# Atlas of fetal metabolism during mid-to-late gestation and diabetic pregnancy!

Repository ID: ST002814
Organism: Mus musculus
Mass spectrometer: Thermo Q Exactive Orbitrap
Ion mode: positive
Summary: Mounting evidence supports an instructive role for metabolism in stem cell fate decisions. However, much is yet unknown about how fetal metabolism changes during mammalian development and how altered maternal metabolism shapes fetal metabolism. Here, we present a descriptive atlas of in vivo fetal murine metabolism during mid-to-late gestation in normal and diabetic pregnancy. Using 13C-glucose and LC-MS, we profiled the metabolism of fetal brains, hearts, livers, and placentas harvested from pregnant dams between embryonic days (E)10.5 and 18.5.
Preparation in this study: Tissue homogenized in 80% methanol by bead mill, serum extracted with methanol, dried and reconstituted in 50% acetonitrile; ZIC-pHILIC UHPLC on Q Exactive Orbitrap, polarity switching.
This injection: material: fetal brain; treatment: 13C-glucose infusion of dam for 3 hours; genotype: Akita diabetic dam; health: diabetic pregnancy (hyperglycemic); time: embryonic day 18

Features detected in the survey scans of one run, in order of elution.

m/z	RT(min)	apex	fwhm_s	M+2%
86.0606	10.39	1.9e5	27	-
711.1253	10.39	1.7e5	17	16
733.1066	10.39	7.8e4	20	17
245.0765	10.39	4.4e4	17	-
342.2015	10.39	2.6e4	68	-
285.0691	10.39	2.4e4	17	-
270.0578	10.39	1.9e4	13	-
388.1089	10.39	1.7e4	17	-
387.1393	10.39	1.5e4	31	-
755.0906	10.39	1.5e4	20	-
95.0608	10.39	1.4e4	110	-
775.2108	10.39	1.4e4	14	-
248.0760	10.44	8.8e4	17	-
249.0713	10.44	5.3e4	17	-
831.0765	10.44	1.6e4	24	-
340.0269	10.44	1.1e4	17	-
142.9385	10.50	8.6e4	24	-
137.9836	10.50	3.8e4	94	-
198.9432	10.50	2.7e4	31	-
244.0232	10.50	2.2e4	17	-
260.0009	10.50	2.2e4	17	-
224.9785	10.50	2.0e4	17	-
164.9203	10.50	1.8e4	24	-
193.9880	10.50	1.6e4	27	-
218.9746	10.50	1.6e4	17	-
183.9651	10.50	1.5e4	21	-
397.1016	10.50	1.5e4	17	-
277.0317	10.50	1.4e4	24	-
202.9972	10.50	1.3e4	13	-
294.0579	10.50	1.2e4	18	-
89.0714	10.50	1.1e4	131	-
316.9508	10.50	1.1e4	13	-
300.9736	10.50	1.0e4	13	-
314.1704	10.50	9.5e3	24	-
354.0253	10.50	7.9e3	13	-
204.0865	10.50	7.1e3	27	-
264.1589	10.50	6.6e3	45	-
132.0566	10.50	5.4e3	31	-
189.1490	10.56	2.4e4	31	-
338.0297	10.56	1.7e4	18	-
